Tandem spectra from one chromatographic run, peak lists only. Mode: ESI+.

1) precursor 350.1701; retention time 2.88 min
348.166	5
345.964	4
307.927	4
287.125	6
284.166	4
283.182	4
267.159	4
264.059	4
250.127	4
237.124	14
223.150	5
218.088	4
217.109	5
209.112	6
203.127	6
194.095	4
187.112	4
176.093	9
167.019	4
152.080	5
148.050	4
141.068	5
132.081	4
124.043	4
121.085	20
120.082	100
114.065	5
112.082	5

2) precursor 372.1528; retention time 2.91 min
372.151	41
340.187	6
339.130	6
337.134	6
302.110	7
301.117	100
286.151	5
283.108	12
265.097	5
257.152	5
256.114	6
255.103	16
242.150	7
242.128	7
241.096	5
238.051	5
198.051	7
197.136	7
197.099	7
193.082	7
188.067	16
185.127	5
183.055	5
178.093	5
155.035	6
154.047	19
130.084	6
102.055	7

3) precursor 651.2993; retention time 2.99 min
651.294	15
486.212	15
458.225	23
374.122	9
373.130	38
358.168	20
357.170	35
355.130	9
345.150	18
326.172	9
316.108	15
295.132	10
277.118	56
245.075	70
244.090	64
242.150	25
231.111	19
227.070	12
217.081	45
197.128	12
187.073	35
187.042	10
185.056	12
172.107	9
171.113	100
166.090	17
159.083	11
120.085	15

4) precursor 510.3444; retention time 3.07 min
510.339	15
488.203	8
333.235	18
332.232	69
332.162	9
295.124	7
261.159	14
250.088	8
236.145	11
234.169	18
233.164	72
233.134	10
229.094	8
211.150	13
211.125	8
207.113	7
204.133	9
204.092	7
192.102	11
163.094	12
162.091	100
162.058	8
157.098	9
140.071	28
129.139	10
112.116	22
112.076	7
105.034	16

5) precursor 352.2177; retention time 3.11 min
352.218	31
350.219	7
320.122	7
306.211	20
295.161	8
292.219	7
288.176	7
280.215	12
279.207	33
279.168	8
247.182	23
241.141	10
235.113	8
219.118	8
209.088	9
203.080	8
197.121	8
192.119	13
191.112	19
165.091	10
146.074	7
137.052	7
132.105	16
122.103	7
121.086	9
120.082	100
96.067	8
95.058	10

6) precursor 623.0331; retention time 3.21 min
623.032	96
558.017	36
541.011	15
540.006	100
478.995	6
477.991	41
475.994	22
457.983	7
455.986	23
415.971	13
413.978	17
411.985	4
395.971	5
393.969	24
391.977	5
371.976	5
353.958	6
351.959	11
331.954	12
329.960	4
311.953	6
292.928	5
291.940	4
290.924	5
289.940	7
287.942	4
269.936	6
125.992	5

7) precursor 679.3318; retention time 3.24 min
622.049	11
621.991	13
486.255	15
415.184	18
410.146	10
401.174	10
392.151	10
385.203	29
373.173	12
344.149	10
339.205	9
295.128	17
286.148	9
277.117	25
272.123	22
270.186	17
246.082	9
245.078	100
217.082	43
215.141	9
215.100	22
183.115	12
171.116	36
166.086	16
157.095	13
130.106	9
129.100	9
120.083	15

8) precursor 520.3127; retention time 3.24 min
353.183	7
346.141	7
306.156	8
291.152	7
272.136	7
271.141	8
261.158	55
260.157	51
260.039	7
243.140	10
234.170	23
233.165	100
233.114	9
233.056	7
226.108	9
221.138	7
211.183	7
194.108	8
180.108	10
179.122	8
173.117	10
153.071	8
148.082	8
147.078	88
130.048	33
120.082	84
120.052	11
103.054	11

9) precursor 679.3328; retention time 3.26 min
679.330	16
622.027	8
514.255	12
486.254	13
415.190	13
410.163	14
401.159	22
392.141	12
385.203	36
373.171	9
344.141	9
295.125	10
277.122	32
272.125	41
270.183	16
255.131	12
246.082	10
245.076	100
231.108	9
225.160	9
217.084	71
215.103	26
199.072	12
183.115	9
171.114	41
166.086	27
157.099	18
129.102	21

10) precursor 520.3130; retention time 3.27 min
421.195	6
401.028	6
364.095	8
316.157	6
281.066	7
262.163	11
261.158	51
261.128	13
260.161	28
260.121	6
250.125	6
249.107	6
244.130	7
241.162	6
234.169	16
233.167	100
225.099	7
205.109	7
196.133	6
195.079	6
187.109	6
181.040	7
162.100	6
147.113	7
147.076	63
130.053	15
121.083	13
120.079	33

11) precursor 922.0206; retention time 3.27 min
922.018	100
790.008	12
783.134	6
669.274	7
635.981	5
622.054	5
545.276	5
526.280	5
336.197	5
316.134	5
297.088	6
260.141	6
255.089	6
246.178	6
245.074	5
229.161	5
215.128	5

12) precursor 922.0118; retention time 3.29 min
922.022	100
920.425	5
525.223	6
489.142	5
487.235	5
374.179	5
359.249	5
357.154	5
328.109	6
307.131	6
301.131	10
282.183	5
229.120	10

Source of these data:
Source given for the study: animalia
Instrument: maXis
Preparation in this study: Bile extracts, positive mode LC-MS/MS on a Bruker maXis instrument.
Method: positive mode LC-MS/MS, maXis
Material: bile
Project: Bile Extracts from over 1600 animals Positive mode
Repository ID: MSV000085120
